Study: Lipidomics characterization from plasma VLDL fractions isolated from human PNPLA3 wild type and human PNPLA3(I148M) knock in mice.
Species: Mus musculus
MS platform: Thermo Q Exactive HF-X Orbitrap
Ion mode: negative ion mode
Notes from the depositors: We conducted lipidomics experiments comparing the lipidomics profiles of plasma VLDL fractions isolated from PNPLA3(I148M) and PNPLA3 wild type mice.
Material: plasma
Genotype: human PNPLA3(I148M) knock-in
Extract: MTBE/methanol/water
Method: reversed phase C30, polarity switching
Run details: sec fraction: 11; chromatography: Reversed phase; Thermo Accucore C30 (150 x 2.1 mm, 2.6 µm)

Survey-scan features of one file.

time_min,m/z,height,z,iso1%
0.92,217.865,2.5e6,-,-
0.92,209.927,1.8e6,-,-
0.92,233.931,1.8e6,-,-
0.92,283.856,1.2e6,-,-
0.92,248.900,5.3e5,-,-
0.92,362.876,3.2e5,-,-
0.92,348.859,3.1e5,-,-
0.92,562.875,2.3e5,-,-
0.94,346.872,5.1e6,1,2
0.94,356.901,2.3e6,-,-
0.94,358.899,9.8e5,-,-
0.94,312.911,8.0e5,-,-
0.94,350.868,7.3e5,-,-
0.94,210.884,7.3e5,-,-
0.94,212.882,5.5e5,-,-
0.94,560.876,5.4e5,-,-
0.94,248.904,4.0e5,-,-
0.94,314.909,3.3e5,-,-
0.94,426.968,2.4e5,-,-
0.97,273.828,2.4e6,-,-
0.97,275.824,2.2e6,-,-
0.97,277.822,7.6e5,-,-
1.00,205.840,2.1e7,-,-
1.00,207.837,2.0e7,-,-
1.00,257.819,1.5e7,-,-
1.00,201.802,1.5e7,1,3
1.00,255.822,1.4e7,-,-
1.00,209.834,6.2e6,-,-
1.00,259.816,5.8e6,-,-
1.00,219.892,2.2e6,-,-
1.00,221.889,2.1e6,-,-
1.00,339.916,1.7e6,-,-
1.00,341.913,1.6e6,1,10
1.00,200.805,1.4e6,-,-
1.00,203.844,1.1e6,-,-
1.00,221.852,1.1e6,1,26
1.00,261.813,1.0e6,-,-
1.00,256.822,9.9e5,-,-
1.00,258.819,9.3e5,-,-
1.00,253.827,8.3e5,-,-
1.00,223.886,6.8e5,-,-
1.00,211.831,6.2e5,-,-
1.00,206.839,3.5e5,-,-
1.00,208.837,3.2e5,-,-
1.00,260.816,3.2e5,-,-
1.00,238.932,3.0e5,-,-
1.00,248.954,2.7e5,-,-
1.01,299.866,3.1e6,-,-
1.01,297.869,2.9e6,-,-
1.01,215.868,1.9e6,-,-
1.01,301.863,1.2e6,-,-
1.01,219.845,1.0e6,-,-
1.01,301.826,1.0e6,-,-
1.01,299.829,8.7e5,-,-
1.01,265.851,8.4e5,-,-
1.01,221.842,7.4e5,-,-
1.01,241.994,6.5e5,1,7
1.01,267.848,5.0e5,-,-
1.01,225.846,3.1e5,-,-
1.01,220.855,2.5e5,-,-
1.01,253.843,2.4e5,-,-
1.01,316.961,2.1e5,-,-
1.09,244.908,2.1e5,-,-
1.12,249.050,2.8e5,-,-
1.12,239.093,2.7e5,-,-
1.16,211.097,2.4e5,-,-
1.20,279.087,3.1e5,-,-
1.20,242.176,2.6e5,-,-
1.20,447.135,2.5e5,1,18
1.22,248.905,3.4e5,-,-
1.27,209.095,6.3e5,1,12
1.29,225.072,6.5e5,1,12
1.30,536.975,4.1e5,1,12
1.33,448.043,4.0e5,1,10
1.35,249.046,4.8e5,-,-
1.38,309.171,2.3e5,1,24
1.39,237.126,6.6e5,1,12
1.41,293.176,8.0e5,1,20
1.44,235.926,6.8e6,1,4
1.44,207.837,4.3e6,-,-
1.44,215.868,4.2e6,-,-
1.44,205.839,4.2e6,-,-
1.44,217.865,2.6e6,-,-
1.44,231.932,2.4e6,-,-
1.44,225.897,2.2e6,-,-
1.44,209.834,1.4e6,-,-
1.44,283.856,8.2e5,-,-
1.44,227.894,7.4e5,-,-
1.44,207.931,6.1e5,-,-
1.44,285.853,5.3e5,-,-
1.44,239.950,5.0e5,-,-
1.44,229.920,5.0e5,-,-
1.44,293.885,4.5e5,-,-
1.44,233.931,4.5e5,-,-
1.44,219.862,4.1e5,-,-
1.44,231.918,3.7e5,-,-
1.44,257.819,2.8e5,-,-
1.44,303.914,2.8e5,-,-
1.44,203.844,2.3e5,-,-
1.44,213.873,2.3e5,-,-
